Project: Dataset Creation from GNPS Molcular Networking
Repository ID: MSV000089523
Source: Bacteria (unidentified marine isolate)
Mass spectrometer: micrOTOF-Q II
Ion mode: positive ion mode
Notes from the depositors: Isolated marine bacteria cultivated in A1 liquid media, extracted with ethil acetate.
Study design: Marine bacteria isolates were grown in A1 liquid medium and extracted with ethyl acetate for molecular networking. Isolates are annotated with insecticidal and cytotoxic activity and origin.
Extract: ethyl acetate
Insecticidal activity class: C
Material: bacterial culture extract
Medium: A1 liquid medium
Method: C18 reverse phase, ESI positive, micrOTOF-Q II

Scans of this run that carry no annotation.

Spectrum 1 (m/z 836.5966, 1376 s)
[119.079(0.15)|130.034(0.14)|259.107(0.11)|270.083(0.12)|303.135(0.11)|332.133(0.12)|337.227(0.15)|351.198(0.23)|355.231(0.14)|360.253(0.11)|365.280(0.14)|394.182(0.12)|401.169(0.11)|426.237(0.13)|429.061(0.12)|430.265(0.11)|445.295(0.12)|448.269(0.17)|459.221(0.14)|472.221(0.15)|511.370(0.11)|540.312(0.12)|541.247(0.12)|552.510(0.13)|569.336(0.14)|579.737(0.14)|580.173(0.12)|588.283(0.12)|617.242(0.14)|702.376(0.16)|762.570(0.12)|795.641(0.12)|819.576(0.20)|820.555(0.72)|821.583(0.27)|836.602(1.00)]

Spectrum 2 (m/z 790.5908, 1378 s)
[115.065(0.04)|117.090(0.10)|158.161(0.04)|263.123(0.04)|271.231(0.04)|291.212(0.18)|295.103(0.04)|313.665(0.05)|349.255(0.11)|385.261(0.14)|386.272(0.04)|394.113(0.06)|399.224(0.04)|401.258(0.05)|407.303(0.09)|415.273(0.09)|425.851(0.04)|427.235(0.04)|435.244(0.04)|453.255(0.05)|467.352(0.05)|469.228(0.04)|477.228(0.05)|478.251(0.07)|511.382(0.04)|541.372(0.05)|581.419(0.05)|643.532(0.04)|768.997(0.05)|773.571(0.16)|774.550(0.18)|775.540(0.38)|775.711(0.05)|776.533(0.08)|776.730(0.06)|790.591(1.00)]

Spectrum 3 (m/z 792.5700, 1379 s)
[89.050(0.02)|273.230(0.02)|304.093(0.02)|309.188(0.04)|327.208(0.02)|332.056(0.03)|335.151(0.02)|337.232(0.02)|346.258(0.02)|347.279(0.02)|363.190(0.02)|384.178(0.03)|389.654(0.02)|394.247(0.02)|401.274(0.05)|402.249(0.02)|415.276(0.05)|428.238(0.02)|440.265(0.02)|459.312(0.03)|476.265(0.02)|481.324(0.02)|482.241(0.02)|512.392(0.03)|527.289(0.02)|549.558(0.02)|573.340(0.02)|604.600(0.03)|624.984(0.02)|635.402(0.03)|636.396(0.05)|750.359(0.03)|775.542(0.12)|776.532(0.12)|777.551(0.04)|792.570(1.00)]

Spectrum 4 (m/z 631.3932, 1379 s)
[95.087(0.06)|96.076(0.07)|101.053(0.06)|103.061(0.06)|105.067(1.00)|106.073(0.26)|117.074(0.06)|121.075(0.06)|147.083(0.17)|169.078(0.08)|207.122(0.06)|269.246(0.06)|270.025(0.10)|271.100(0.07)|272.186(0.06)|292.705(0.08)|305.679(0.06)|313.199(0.08)|315.128(0.07)|317.816(0.07)|339.212(0.10)|359.151(0.10)|366.720(0.07)|373.214(0.11)|375.253(0.06)|420.203(0.07)|421.166(0.09)|486.371(0.07)|487.131(0.06)|519.167(0.06)|596.384(0.16)|611.389(0.06)|613.374(0.09)|614.457(0.09)|629.287(0.08)|629.578(0.07)]

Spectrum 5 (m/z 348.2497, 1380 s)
[98.056(0.14)|107.083(0.11)|109.100(0.09)|112.038(0.14)|121.105(0.08)|146.102(0.16)|236.090(0.12)|237.159(0.10)|239.069(0.10)|252.097(0.14)|259.230(0.11)|264.088(0.11)|265.098(0.34)|266.119(0.11)|267.149(0.08)|271.201(1.00)|272.213(0.16)|273.205(0.11)|277.082(0.12)|277.204(0.09)|278.101(0.10)|279.111(0.21)|280.241(0.10)|283.194(0.11)|287.246(0.09)|294.178(0.10)|295.148(0.36)|300.193(0.20)|307.006(0.09)|313.201(0.16)|314.211(0.26)|321.167(0.20)|329.217(0.17)|331.217(0.20)|335.263(0.09)|346.233(0.17)]

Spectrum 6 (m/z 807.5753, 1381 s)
[131.034(0.14)|140.068(0.15)|288.181(0.18)|312.117(0.12)|321.736(0.13)|325.123(0.12)|325.914(0.12)|329.078(0.20)|345.210(0.13)|359.168(0.15)|376.098(0.15)|394.099(0.12)|398.324(0.12)|404.276(0.12)|410.273(0.12)|412.180(0.12)|415.276(1.00)|416.276(0.31)|417.299(0.11)|418.144(0.14)|430.286(0.12)|447.233(0.14)|448.149(0.12)|452.405(0.11)|457.299(0.13)|458.293(0.16)|475.307(0.15)|489.237(0.12)|494.332(0.12)|535.211(0.14)|608.406(0.12)|619.541(0.14)|662.338(0.12)|749.471(0.16)|783.490(0.12)|799.504(0.16)]

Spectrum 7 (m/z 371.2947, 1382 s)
[95.079(0.07)|97.051(0.06)|105.066(0.27)|107.088(0.12)|119.082(0.06)|121.097(0.05)|129.092(0.05)|133.099(0.13)|161.140(0.05)|263.053(0.08)|265.172(0.05)|275.257(0.08)|286.115(0.04)|287.160(0.06)|289.285(0.06)|291.328(0.06)|295.231(0.06)|298.162(0.05)|302.219(0.05)|306.222(0.05)|313.226(0.08)|314.130(0.08)|315.228(0.05)|324.326(1.00)|325.325(0.25)|327.214(0.05)|337.291(0.05)|339.270(0.17)|340.179(0.05)|351.239(0.07)|352.179(0.05)|353.307(0.05)|355.204(0.05)|369.211(0.16)|369.383(0.91)|371.289(0.67)]

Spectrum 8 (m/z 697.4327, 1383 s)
[103.081(0.05)|105.068(1.00)|106.074(0.06)|120.038(0.04)|121.056(0.04)|131.119(0.04)|133.086(0.09)|147.116(0.05)|269.155(0.09)|273.105(0.04)|291.250(0.06)|293.204(0.04)|307.261(0.05)|314.180(0.05)|319.712(0.06)|323.301(0.04)|352.111(0.05)|360.745(0.05)|373.215(0.09)|389.231(0.06)|389.749(0.04)|397.199(0.04)|414.160(0.05)|429.294(0.06)|439.357(0.05)|450.077(0.04)|455.258(0.04)|638.360(0.04)|677.400(0.06)|680.237(0.04)|695.440(0.09)|697.424(0.08)]

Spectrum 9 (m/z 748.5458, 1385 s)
[133.083(0.03)|284.195(0.01)|353.217(0.02)|485.297(0.02)|591.356(0.01)|599.431(0.02)|687.474(0.02)|731.515(0.28)|732.512(0.11)|733.518(0.02)|748.541(1.00)]

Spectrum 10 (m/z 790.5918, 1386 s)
[117.094(0.04)|130.044(0.03)|175.128(0.04)|291.225(0.09)|321.143(0.03)|341.304(0.05)|349.254(0.14)|384.184(0.03)|389.234(0.03)|407.300(0.10)|409.322(0.03)|425.301(0.03)|442.273(0.03)|465.341(0.06)|477.252(0.06)|478.231(0.05)|480.205(0.03)|522.301(0.04)|523.377(0.03)|533.338(0.04)|535.279(0.03)|541.407(0.03)|542.388(0.05)|564.636(0.03)|619.543(0.05)|629.199(0.03)|646.458(0.03)|649.267(0.03)|654.458(0.03)|773.561(0.22)|774.569(0.09)|775.550(0.07)|776.528(0.05)|777.560(0.03)|783.998(0.07)|790.592(1.00)]

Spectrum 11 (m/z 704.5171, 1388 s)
[133.082(0.01)|273.241(0.03)|274.248(0.01)|309.177(0.02)|327.197(0.02)|353.221(0.04)|369.233(0.02)|370.234(0.02)|441.254(0.02)|467.364(0.02)|503.324(0.01)|547.333(0.02)|643.484(0.02)|687.485(0.34)|688.492(0.18)|689.492(0.06)|704.515(1.00)]

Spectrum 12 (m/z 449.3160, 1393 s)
[93.072(0.17)|101.052(0.18)|106.087(0.15)|131.082(0.24)|133.124(0.14)|137.092(0.15)|271.210(0.13)|273.188(0.19)|286.075(0.12)|286.302(0.17)|287.125(0.15)|291.111(0.13)|313.226(1.00)|316.150(0.11)|321.152(0.16)|322.116(0.14)|326.146(0.12)|330.316(0.16)|331.174(0.12)|339.323(0.13)|341.267(0.14)|350.132(0.13)|355.264(0.14)|356.298(0.30)|357.289(0.28)|365.214(0.14)|369.181(0.13)|376.227(0.12)|383.245(0.15)|413.256(0.12)|415.300(0.16)|416.351(0.14)|429.337(0.16)|430.310(0.13)|431.298(0.14)|432.301(0.31)]

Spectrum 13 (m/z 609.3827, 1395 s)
[103.050(0.08)|105.069(1.00)|106.073(0.09)|307.251(0.05)|329.192(0.05)|537.357(0.12)|538.348(0.08)|555.358(0.10)|607.423(0.06)]

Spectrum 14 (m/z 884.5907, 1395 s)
[119.046(0.89)|121.096(0.73)|282.128(0.73)|315.187(0.77)|326.975(0.61)|337.146(0.52)|342.144(0.56)|347.100(0.48)|379.342(0.48)|384.177(0.52)|389.212(0.77)|395.332(0.56)|403.285(0.47)|404.224(0.77)|415.270(0.69)|423.367(0.60)|427.245(0.47)|438.071(0.65)|447.079(0.55)|462.376(0.47)|463.257(0.50)|484.353(0.73)|489.124(0.56)|521.409(1.00)|529.239(0.56)|570.245(0.60)|599.325(0.60)|603.485(0.47)|615.081(0.50)|616.260(0.50)|624.088(0.58)|665.389(0.50)|678.358(0.87)|678.514(0.52)|793.332(0.50)|803.350(0.50)]

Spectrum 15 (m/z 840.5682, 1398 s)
[108.053(0.23)|121.076(0.17)|123.077(0.21)|147.079(0.22)|251.141(0.23)|277.206(0.18)|292.248(0.16)|297.283(0.21)|319.096(0.26)|324.097(0.28)|329.161(0.19)|329.245(0.22)|340.218(0.19)|343.135(0.23)|366.204(0.16)|384.332(0.19)|385.302(0.16)|395.235(0.23)|420.233(0.19)|426.110(0.16)|429.041(0.18)|440.133(0.19)|491.142(0.17)|502.284(0.18)|513.311(0.25)|532.064(0.24)|553.421(0.20)|565.518(0.22)|599.386(0.18)|656.793(0.23)|674.389(0.22)|685.222(0.21)|790.487(0.17)|823.574(0.35)|824.459(0.18)|840.573(1.00)]

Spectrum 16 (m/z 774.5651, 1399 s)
[261.170(0.13)|267.111(0.13)|270.024(0.10)|271.225(0.11)|295.168(0.18)|298.127(0.15)|322.101(0.13)|323.176(0.11)|353.100(0.10)|364.082(0.15)|368.862(0.14)|369.182(0.11)|392.125(0.10)|415.253(0.10)|417.189(0.12)|425.216(0.12)|435.352(0.13)|447.328(0.13)|448.335(0.12)|459.272(0.16)|463.214(0.15)|477.138(0.12)|482.157(0.10)|519.119(0.11)|552.719(0.11)|610.379(0.10)|642.297(0.11)|711.259(0.10)|713.110(0.12)|721.599(0.10)|724.355(0.12)|738.514(0.10)|756.314(0.17)|757.453(0.12)|758.500(0.11)|774.566(1.00)]

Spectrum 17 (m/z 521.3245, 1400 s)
[105.070(1.00)|270.074(0.17)|288.095(0.13)|300.082(0.08)|327.170(0.05)|339.270(0.05)|344.078(0.09)|373.225(0.09)|386.114(0.06)|488.337(0.05)|505.343(0.07)]

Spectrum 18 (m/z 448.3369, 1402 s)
[91.054(0.52)|93.072(0.46)|99.037(0.30)|107.080(0.43)|117.069(0.34)|121.097(0.39)|133.100(0.45)|141.114(0.32)|145.131(0.34)|156.042(0.34)|271.187(0.37)|305.125(0.26)|313.221(0.30)|316.075(0.26)|319.151(0.32)|323.269(0.70)|323.371(0.39)|324.280(0.38)|330.115(0.31)|333.143(0.30)|337.200(0.26)|341.268(0.87)|343.195(0.28)|370.264(0.28)|377.318(0.26)|384.088(0.26)|384.271(0.26)|388.323(0.26)|401.349(0.26)|403.351(0.28)|416.312(0.35)|430.314(0.46)|431.330(1.00)|432.270(0.57)|446.338(0.45)|448.341(0.92)]

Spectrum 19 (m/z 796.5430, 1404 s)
[270.016(0.05)|277.213(0.08)|299.191(0.06)|302.086(0.04)|303.225(0.04)|309.192(0.04)|320.275(0.04)|321.226(0.07)|344.231(0.05)|353.263(0.09)|365.158(0.05)|384.041(0.04)|395.170(0.05)|396.294(0.05)|408.311(0.06)|411.163(0.04)|427.168(0.04)|429.266(0.04)|467.309(0.04)|472.359(0.05)|482.369(0.05)|483.278(0.07)|484.196(0.04)|490.207(0.04)|497.349(0.04)|504.260(0.04)|538.815(0.06)|556.065(0.05)|664.406(0.04)|668.373(0.04)|779.515(0.21)|780.507(0.23)|781.512(0.06)|782.299(0.04)|789.294(0.05)|796.546(1.00)]

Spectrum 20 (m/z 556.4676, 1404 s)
[98.085(0.02)|102.058(0.03)|103.054(0.05)|105.067(0.16)|110.113(0.02)|118.084(0.04)|133.079(0.04)|135.076(0.02)|141.162(0.02)|164.057(0.02)|171.141(0.03)|206.070(0.02)|249.268(0.03)|269.153(0.03)|270.036(0.03)|272.174(0.02)|285.083(0.02)|287.122(0.02)|288.153(0.02)|289.017(0.02)|303.223(0.02)|309.193(0.02)|337.257(0.02)|373.227(0.02)|374.028(0.02)|395.399(0.03)|397.306(0.02)|433.232(0.02)|479.294(0.02)|506.359(0.03)|522.353(0.02)|538.447(0.05)|539.431(0.07)|553.409(0.03)|554.410(0.04)|556.469(1.00)]

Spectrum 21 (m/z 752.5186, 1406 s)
[121.061(0.02)|133.093(0.02)|150.118(0.01)|154.084(0.01)|268.206(0.01)|275.193(0.01)|276.242(0.01)|277.222(0.05)|310.228(0.02)|312.293(0.01)|321.236(0.02)|338.088(0.02)|343.138(0.02)|343.301(0.01)|346.277(0.01)|351.277(0.02)|365.237(0.02)|366.263(0.01)|371.249(0.02)|382.245(0.02)|420.301(0.02)|439.209(0.02)|459.278(0.01)|471.331(0.01)|489.330(0.01)|503.405(0.01)|532.091(0.01)|557.380(0.01)|623.343(0.03)|723.967(0.01)|735.487(0.18)|736.502(0.11)|742.407(0.01)|750.494(0.02)|750.672(0.02)|752.515(1.00)]

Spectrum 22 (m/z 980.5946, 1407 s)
[105.067(1.00)|106.077(0.30)|121.065(0.14)|256.175(0.13)|269.158(0.13)|295.173(0.13)|300.268(0.12)|338.247(0.16)|343.115(0.18)|359.099(0.12)|369.203(0.11)|379.302(0.15)|388.131(0.15)|404.233(0.13)|462.211(0.11)|486.324(0.11)|499.355(0.14)|506.119(0.11)|523.403(0.14)|539.133(0.14)|545.157(0.13)|560.224(0.11)|561.318(0.11)|583.215(0.12)|589.114(0.11)|639.512(0.13)|651.401(0.12)|656.440(0.16)|669.350(0.12)|757.406(0.11)|759.991(0.13)|770.003(0.16)|824.235(0.12)|900.538(0.13)|967.013(0.14)|980.598(0.72)]

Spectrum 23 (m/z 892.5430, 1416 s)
[105.065(1.00)|211.777(0.34)|263.169(0.48)|265.136(0.35)|281.101(0.32)|299.212(0.42)|327.204(0.26)|329.214(0.47)|331.072(0.27)|350.137(0.38)|354.278(0.28)|355.134(0.26)|356.250(0.34)|417.238(0.42)|427.276(0.31)|465.285(0.29)|473.227(0.28)|486.299(0.33)|487.173(0.37)|490.106(0.27)|491.303(0.74)|502.210(0.44)|503.193(0.27)|509.363(0.31)|520.355(0.30)|522.099(0.26)|548.420(0.27)|551.251(0.34)|600.354(0.36)|634.360(0.29)|648.359(0.30)|677.409(0.26)|722.344(0.27)|779.312(0.28)|781.767(0.42)|810.333(0.30)]

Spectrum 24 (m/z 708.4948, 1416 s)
[95.084(0.17)|101.056(0.13)|118.066(0.13)|249.092(0.16)|259.170(0.15)|277.218(0.25)|278.218(0.19)|291.907(0.13)|307.155(0.18)|313.228(0.21)|315.175(0.22)|317.209(0.56)|319.225(0.14)|321.231(0.15)|327.218(0.20)|332.253(0.15)|355.235(0.20)|357.285(0.68)|358.282(0.17)|375.289(0.40)|409.276(0.15)|415.288(0.51)|416.296(0.24)|427.275(0.27)|459.664(0.13)|500.251(0.47)|547.222(0.20)|565.489(0.25)|566.519(0.23)|606.395(0.14)|634.321(0.17)|691.458(1.00)|692.479(0.35)|693.461(0.21)|705.494(0.18)|706.476(0.39)]

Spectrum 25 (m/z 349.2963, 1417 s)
[95.049(0.14)|98.069(0.17)|105.047(0.15)|119.096(0.21)|200.038(0.12)|257.231(0.12)|272.844(0.06)|273.236(0.15)|274.087(0.12)|277.210(0.17)|278.178(0.05)|283.207(0.14)|288.736(0.05)|290.252(0.15)|291.193(0.15)|292.808(0.05)|295.203(0.11)|307.039(0.18)|309.202(0.10)|310.105(0.12)|313.176(0.14)|314.927(0.19)|315.127(0.14)|315.834(0.09)|329.939(0.05)|331.233(0.20)|332.215(0.21)|332.354(0.16)|333.221(0.23)|334.296(0.16)|344.195(0.19)|347.222(1.00)]

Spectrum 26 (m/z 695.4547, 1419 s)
[105.066(0.01)|154.135(0.01)|175.106(0.01)|287.213(0.02)|289.216(0.01)|291.193(0.04)|292.199(0.01)|295.121(0.03)|301.171(0.01)|305.121(0.03)|313.166(0.01)|316.186(0.02)|323.244(0.02)|341.394(0.01)|381.175(0.16)|382.177(0.02)|383.303(0.02)|393.200(0.01)|393.367(0.01)|418.203(0.01)|424.110(0.01)|427.279(0.14)|428.285(0.06)|439.224(0.03)|509.460(0.02)|562.240(0.01)|591.322(0.01)|619.394(0.05)|620.414(0.02)|650.239(0.02)|650.437(0.01)|677.464(0.03)|692.543(0.02)|693.606(0.02)|693.755(0.01)|695.454(1.00)]

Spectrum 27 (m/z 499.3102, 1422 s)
[103.055(0.09)|105.070(1.00)|106.073(0.12)|133.081(0.05)|269.152(0.08)|496.336(0.05)|497.356(0.12)]

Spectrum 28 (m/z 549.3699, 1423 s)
[105.070(0.01)|107.078(0.02)|128.065(0.02)|130.039(0.02)|132.038(0.02)|260.167(0.02)|262.093(0.01)|264.055(0.02)|270.200(0.02)|275.105(0.03)|300.199(0.02)|316.104(0.01)|321.249(0.02)|325.248(0.02)|326.293(0.02)|338.126(0.01)|341.108(0.01)|348.944(0.02)|377.249(0.02)|378.237(0.02)|381.335(0.02)|383.266(0.01)|396.956(0.02)|397.144(0.02)|413.163(0.02)|415.272(0.03)|417.024(0.01)|418.223(0.02)|429.165(0.02)|431.420(0.02)|531.292(0.02)|546.378(0.02)|546.632(0.02)|547.352(0.06)|547.728(0.02)|549.370(1.00)]

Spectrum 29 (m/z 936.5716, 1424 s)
[103.048(0.12)|105.074(1.00)|106.071(0.47)|107.106(0.12)|113.055(0.14)|132.097(0.15)|297.132(0.13)|343.129(0.12)|347.285(0.12)|352.111(0.13)|371.005(0.13)|373.209(0.19)|385.301(0.15)|400.125(0.12)|427.272(0.18)|439.309(0.12)|469.309(0.16)|497.376(0.12)|516.232(0.13)|531.321(0.12)|533.251(0.12)|535.454(0.14)|538.372(0.17)|547.264(0.16)|581.295(0.14)|604.809(0.15)|622.400(0.12)|677.357(0.13)|684.102(0.14)|725.250(0.13)|761.236(0.13)|763.254(0.13)|877.554(0.13)|921.562(0.42)|921.918(0.12)|922.526(0.15)]

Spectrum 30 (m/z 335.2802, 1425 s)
[91.048(0.57)|105.032(0.24)|109.091(0.31)|111.057(0.24)|117.049(0.36)|146.085(0.26)|158.970(0.28)|183.118(0.07)|262.100(0.35)|291.214(0.45)|292.242(0.27)|293.150(0.04)|297.281(0.34)|299.205(0.27)|301.229(0.24)|303.129(0.25)|314.037(0.09)|315.682(0.08)|316.174(0.08)|316.308(0.26)|317.292(0.10)|318.182(0.47)|318.915(0.08)|319.207(1.00)|320.053(0.14)|320.939(0.15)|326.123(0.40)|333.096(0.08)|333.208(0.76)]

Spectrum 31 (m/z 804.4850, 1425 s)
[103.052(0.14)|105.072(0.75)|106.066(0.27)|121.071(0.18)|133.099(0.20)|192.081(0.13)|286.696(0.13)|305.210(0.13)|309.176(0.12)|313.219(0.16)|314.176(0.19)|329.185(0.13)|338.100(0.13)|352.235(0.13)|353.280(0.12)|373.213(0.41)|375.220(0.12)|404.234(0.13)|413.099(0.14)|426.276(0.17)|437.291(0.13)|442.253(0.13)|477.246(0.24)|495.343(0.12)|495.852(0.13)|521.189(0.12)|555.126(0.13)|565.862(0.11)|619.538(0.14)|665.493(0.12)|677.149(0.12)|685.395(0.18)|787.449(1.00)|788.465(0.26)|788.645(0.12)|789.462(0.33)]

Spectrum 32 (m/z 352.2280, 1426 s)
[91.051(0.24)|104.044(0.09)|107.062(0.10)|133.079(0.08)|143.118(0.12)|261.112(0.13)|278.266(0.11)|280.207(0.07)|288.235(0.20)|289.177(0.07)|291.327(0.10)|293.810(0.07)|294.183(0.13)|300.162(0.07)|301.208(0.14)|306.085(0.11)|308.125(0.10)|312.210(0.08)|313.169(0.19)|313.266(0.10)|315.184(0.06)|317.088(0.06)|318.171(0.10)|319.057(0.10)|319.174(0.07)|334.128(0.10)|335.278(0.98)|336.275(0.14)|350.362(0.05)|352.227(1.00)]

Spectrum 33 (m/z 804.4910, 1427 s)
[96.043(0.05)|105.070(0.59)|110.993(0.04)|121.061(0.11)|147.112(0.07)|273.149(0.04)|291.273(0.04)|310.189(0.04)|313.176(0.05)|328.209(0.04)|371.229(0.05)|373.211(0.04)|376.067(0.04)|386.052(0.04)|391.163(0.06)|400.301(0.04)|419.243(0.04)|424.002(0.04)|429.239(0.04)|445.270(0.05)|469.213(0.05)|471.422(0.05)|473.290(0.05)|476.372(0.06)|515.503(0.05)|531.383(0.04)|534.099(0.05)|542.149(0.05)|551.324(0.04)|684.408(0.04)|717.544(0.04)|764.276(0.06)|787.474(0.22)|788.463(0.57)|789.463(0.12)|804.494(1.00)]

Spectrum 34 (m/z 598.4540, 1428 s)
[101.057(0.23)|101.109(0.14)|105.065(0.14)|108.057(0.12)|113.069(0.14)|117.084(0.23)|126.049(0.14)|157.128(0.25)|289.178(0.13)|291.211(0.24)|292.278(0.12)|293.209(0.20)|311.185(0.15)|314.971(0.12)|331.232(0.15)|343.134(0.13)|349.247(0.26)|352.235(0.25)|367.278(0.21)|393.427(0.14)|397.261(0.18)|399.263(0.12)|401.236(0.12)|457.305(0.18)|459.282(0.19)|466.922(0.12)|517.354(0.13)|540.266(0.13)|545.409(0.13)|547.345(0.15)|561.376(0.21)|581.437(0.54)|582.400(0.20)|596.282(0.15)|596.445(0.27)|598.447(1.00)]

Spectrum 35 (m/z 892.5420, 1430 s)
[105.070(1.00)|106.069(0.16)|107.073(0.10)|133.087(0.10)|270.153(0.10)|301.215(0.11)|311.107(0.09)|313.165(0.10)|324.186(0.11)|330.231(0.11)|348.170(0.11)|373.093(0.11)|375.220(0.11)|401.218(0.12)|404.163(0.11)|423.184(0.10)|430.182(0.11)|475.253(0.11)|482.086(0.10)|504.295(0.09)|512.104(0.10)|531.323(0.10)|551.315(0.12)|580.266(0.11)|648.366(0.09)|678.494(0.09)|688.418(0.09)|715.284(0.09)|733.776(0.09)|774.492(0.11)|809.568(0.09)|829.380(0.09)|873.936(0.10)|876.548(0.18)|877.512(0.26)|878.498(0.11)]

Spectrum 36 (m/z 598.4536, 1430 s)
[99.075(0.17)|109.110(0.10)|115.102(0.09)|116.078(0.10)|117.087(0.18)|120.067(0.11)|135.111(0.09)|157.147(0.16)|270.027(0.14)|311.275(0.10)|312.212(0.10)|331.240(0.14)|338.238(0.12)|343.142(0.12)|347.223(0.10)|349.265(0.12)|366.198(0.10)|367.265(0.22)|372.156(0.10)|374.303(0.09)|381.196(0.10)|382.757(0.09)|394.317(0.09)|416.272(0.11)|425.313(0.09)|445.301(0.11)|482.397(0.10)|488.266(0.11)|564.359(0.11)|581.412(0.51)|582.437(0.23)|583.436(0.09)|584.480(0.09)|596.284(0.11)|596.468(0.25)|598.452(1.00)]

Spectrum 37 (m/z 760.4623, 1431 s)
[101.052(0.02)|105.066(0.38)|106.073(0.02)|119.048(0.02)|125.095(0.02)|133.084(0.03)|147.078(0.02)|236.023(0.02)|270.013(0.02)|311.167(0.02)|313.177(0.03)|314.748(0.02)|327.185(0.03)|329.193(0.04)|343.167(0.02)|353.222(0.03)|355.191(0.02)|373.222(0.10)|374.205(0.03)|387.308(0.03)|397.241(0.03)|446.148(0.02)|476.106(0.03)|480.312(0.02)|537.305(0.02)|630.415(0.02)|639.366(0.04)|640.358(0.02)|699.381(0.02)|743.435(0.38)|744.434(0.11)|745.464(0.03)|747.526(0.03)|757.489(0.05)|758.495(0.04)|760.463(1.00)]

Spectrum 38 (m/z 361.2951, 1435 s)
[105.033(1.00)|106.040(0.14)|163.067(0.04)|263.178(0.07)|265.195(0.06)|272.146(0.04)|299.116(0.05)|312.328(0.10)|313.094(0.04)|317.136(0.04)|342.109(0.07)|349.197(0.04)|352.267(0.05)]

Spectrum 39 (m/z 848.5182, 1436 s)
[89.053(0.04)|105.068(1.00)|106.076(0.24)|133.083(0.05)|148.096(0.04)|257.166(0.04)|267.133(0.05)|269.144(0.09)|287.161(0.05)|299.258(0.04)|330.186(0.08)|353.215(0.06)|402.223(0.05)|413.169(0.05)|486.274(0.05)|544.085(0.04)|551.333(0.05)|713.444(0.06)|727.415(0.04)|728.445(0.08)|729.414(0.05)|758.411(0.06)|831.485(0.07)|832.497(0.42)|833.501(0.12)|834.497(0.08)|834.823(0.05)|848.516(0.37)]

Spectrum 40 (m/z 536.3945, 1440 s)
[107.083(0.05)|263.239(0.05)|307.261(1.00)|308.268(0.11)|325.290(0.05)|326.292(0.06)|343.129(0.06)|501.362(0.04)|502.393(0.05)]
